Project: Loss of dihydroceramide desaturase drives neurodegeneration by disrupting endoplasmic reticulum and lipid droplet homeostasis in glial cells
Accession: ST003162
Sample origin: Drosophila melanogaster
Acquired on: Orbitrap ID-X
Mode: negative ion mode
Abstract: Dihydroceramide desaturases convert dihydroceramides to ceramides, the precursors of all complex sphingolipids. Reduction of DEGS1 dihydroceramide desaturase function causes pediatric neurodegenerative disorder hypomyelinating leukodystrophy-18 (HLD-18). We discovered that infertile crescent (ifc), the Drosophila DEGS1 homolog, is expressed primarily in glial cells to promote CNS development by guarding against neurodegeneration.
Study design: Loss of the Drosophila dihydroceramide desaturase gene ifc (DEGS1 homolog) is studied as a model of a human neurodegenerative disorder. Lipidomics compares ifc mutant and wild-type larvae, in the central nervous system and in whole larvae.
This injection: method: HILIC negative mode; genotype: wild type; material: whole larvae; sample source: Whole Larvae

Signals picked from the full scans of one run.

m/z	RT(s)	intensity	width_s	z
91.030	666	4.0e4	20	-
87.009	666	1.2e4	4	-
82.030	668	2.1e4	36	-
119.025	668	3.0e4	3	-
92.025	668	1.9e4	5	-
95.025	668	1.4e4	4	-
87.009	668	1.2e4	5	-
128.035	669	1.1e5	22	-
113.036	669	2.4e4	6	-
123.902	669	1.9e4	5	-
100.986	669	1.7e4	4	-
101.024	670	1.7e4	7	-
132.020	670	1.5e4	27	-
114.020	670	1.3e4	46	-
94.981	671	1.8e5	10	-
130.041	671	1.2e4	10	-
112.986	671	1.6e4	13	-
95.025	673	1.4e4	4	-
133.014	675	1.1e5	3	-
147.030	675	4.8e4	3	1
341.108	675	2.9e4	3	-
116.072	675	2.0e4	3	-
113.036	675	2.3e4	3	1
130.087	676	5.3e4	19	-
98.025	676	4.0e4	39	-
196.939	676	2.9e4	18	-
82.030	676	2.2e4	21	-
95.025	676	1.5e4	15	-
88.040	676	9.0e4	4	-
92.025	676	1.9e4	10	-
157.052	676	1.8e4	6	-
116.025	677	1.4e4	66	-
133.014	678	1.4e5	3	-
191.020	678	9.6e4	3	-
341.108	678	5.3e4	2	-
260.033	678	1.5e4	3	-
94.981	679	1.8e5	10	-
123.902	679	2.1e4	8	-
130.087	680	5.4e4	10	-
101.024	680	1.6e4	8	-
91.030	680	4.2e4	18	-
119.025	680	3.2e4	4	-
87.009	681	1.4e4	10	-
100.986	682	1.9e4	15	-
128.035	682	1.0e5	4	-
178.051	683	9.4e4	25	-
119.025	683	3.4e4	4	-
113.036	683	2.5e4	17	-
101.024	683	1.9e4	16	-
112.986	683	1.7e4	10	-
118.051	683	1.4e4	65	-
130.041	683	1.2e4	11	-
123.902	683	2.1e4	4	-
88.041	684	8.8e4	3	-
91.022	685	1.2e5	22	-
135.045	685	4.4e4	38	-
92.025	685	2.0e4	6	-
157.052	686	2.1e4	6	-
116.035	686	1.6e4	31	-
133.014	688	1.4e5	3	1
191.020	688	9.9e4	3	1
341.108	688	9.2e4	3	1
147.030	688	5.9e4	3	-
260.033	688	2.4e4	3	-
180.067	688	2.3e4	4	1
123.902	688	2.0e4	11	-
96.970	689	3.2e4	3	-
96.960	689	2.2e4	52	-
87.009	690	1.4e4	7	-
94.981	692	1.7e5	4	-
91.022	694	1.1e5	3	-
100.986	694	2.2e4	4	-
116.072	694	2.2e4	27	-
128.035	695	1.0e5	23	-
341.108	695	3.4e4	3	-
83.025	696	4.7e4	182	-
113.036	696	2.3e4	3	-
94.981	696	1.8e5	9	-
89.025	696	6.4e4	4	-
91.030	696	4.4e4	8	-
121.041	696	2.3e4	62	-
92.025	697	2.1e4	9	-
191.020	697	1.2e5	3	-
133.014	697	1.2e5	3	1
341.108	697	5.8e4	3	1
147.030	697	4.8e4	3	-
260.033	697	1.9e4	3	-
157.052	698	1.9e4	6	-
92.025	699	1.8e4	3	-
341.108	701	4.2e4	3	-
116.035	701	1.4e4	15	-
191.020	703	5.8e4	3	-
147.030	703	2.7e4	3	-
94.013	703	1.3e4	26	-
94.981	703	1.8e5	4	-
88.040	703	9.6e4	47	-
196.939	703	4.3e4	26	-
118.051	703	1.4e4	71	-
130.087	704	5.2e4	11	-
93.001	704	3.3e4	12	-
157.052	704	2.0e4	6	-
91.022	704	1.2e5	6	-
112.052	704	4.3e4	27	-
103.040	704	4.2e4	50	-
113.036	704	2.4e4	9	-
87.009	704	1.5e4	4	-
130.041	704	1.2e4	6	-
92.025	706	1.9e4	10	-
94.981	706	1.7e5	3	-
114.020	706	1.3e4	25	-
87.009	706	1.3e4	29	-
119.025	707	3.3e4	6	-
341.108	708	1.3e4	4	-
147.030	708	1.7e4	4	-
90.010	709	3.2e4	10	-
133.014	709	3.1e4	4	1
119.025	710	3.3e4	3	-
157.052	710	1.8e4	3	-
91.030	711	4.2e4	11	-
132.020	711	1.5e4	230	-
128.035	712	9.4e4	4	-
98.025	712	3.6e4	6	-
119.025	712	3.1e4	29	-
162.960	713	3.6e4	3	-
92.025	713	1.8e4	36	-
156.946	714	1.5e5	7	-
101.024	714	1.7e4	11	-
164.978	715	3.3e4	3	-
144.976	715	8.3e4	4	-
96.988	715	1.3e4	3	-
196.939	716	1.0e5	9	-
130.041	716	1.2e4	6	-
99.020	717	5.4e4	3	-
89.024	719	5.9e4	4	-
98.025	719	3.7e4	8	-
74.025	719	3.4e4	5	-
113.036	719	2.0e4	5	-
116.960	720	3.4e4	3	-
310.935	720	5.3e4	8	1
367.882	720	4.3e4	6	1
258.913	720	3.3e4	10	-
546.826	720	1.9e4	4	-
824.728	720	1.7e4	6	1
440.860	721	8.4e4	4	1
347.885	721	6.3e4	5	-
202.953	721	5.3e4	10	-
130.087	721	5.1e4	18	-
612.797	721	3.4e4	5	1
376.906	721	3.3e4	6	-
218.921	721	2.0e4	13	-
76.970	721	1.6e4	19	-
270.943	721	9.8e4	8	1
506.834	721	4.3e4	5	1
189.943	721	1.9e4	11	-
203.987	721	1.8e4	9	-
164.978	722	1.7e5	11	1
128.035	722	1.0e5	5	-
244.963	722	2.4e4	9	-
138.999	722	2.0e4	12	-
416.899	722	1.9e4	7	1
253.927	722	1.7e4	10	-
293.920	722	1.4e4	8	-
482.872	722	1.2e4	7	-
150.962	722	1.2e4	13	-
95.980	722	1.2e4	51	-
440.861	722	5.1e4	4	-
187.955	722	3.1e4	10	-
171.960	722	2.0e4	10	-
269.959	722	1.7e4	8	-
227.948	722	1.3e4	9	-
178.934	723	1.1e5	2	-
89.024	723	5.5e4	10	-
184.968	723	5.0e4	11	-
83.025	723	4.4e4	3	-
96.988	723	4.2e4	9	-
112.052	723	3.8e4	21	-
141.021	723	3.5e4	3	-
147.963	723	3.3e4	12	-
163.994	723	3.1e4	12	-
140.978	723	2.8e4	11	-
408.855	723	2.5e4	9	1
105.936	723	1.4e4	92	-
456.834	723	4.2e4	8	-
355.872	723	3.4e4	5	-
522.808	723	2.8e4	7	-
82.030	723	2.4e4	44	-
628.773	723	2.1e4	5	-
272.922	723	2.1e4	9	-
375.867	723	1.7e4	6	-
182.989	723	1.5e4	11	-
562.801	724	1.5e4	6	-
141.017	724	1.2e4	11	-
522.805	724	2.2e4	9	-
173.489	724	1.4e4	11	-
220.887	725	1.6e5	2	-
98.025	725	3.5e4	4	-
121.041	725	2.4e4	42	-
472.806	725	2.1e4	2	-
376.907	725	1.5e4	3	-
98.022	725	1.4e4	14	-
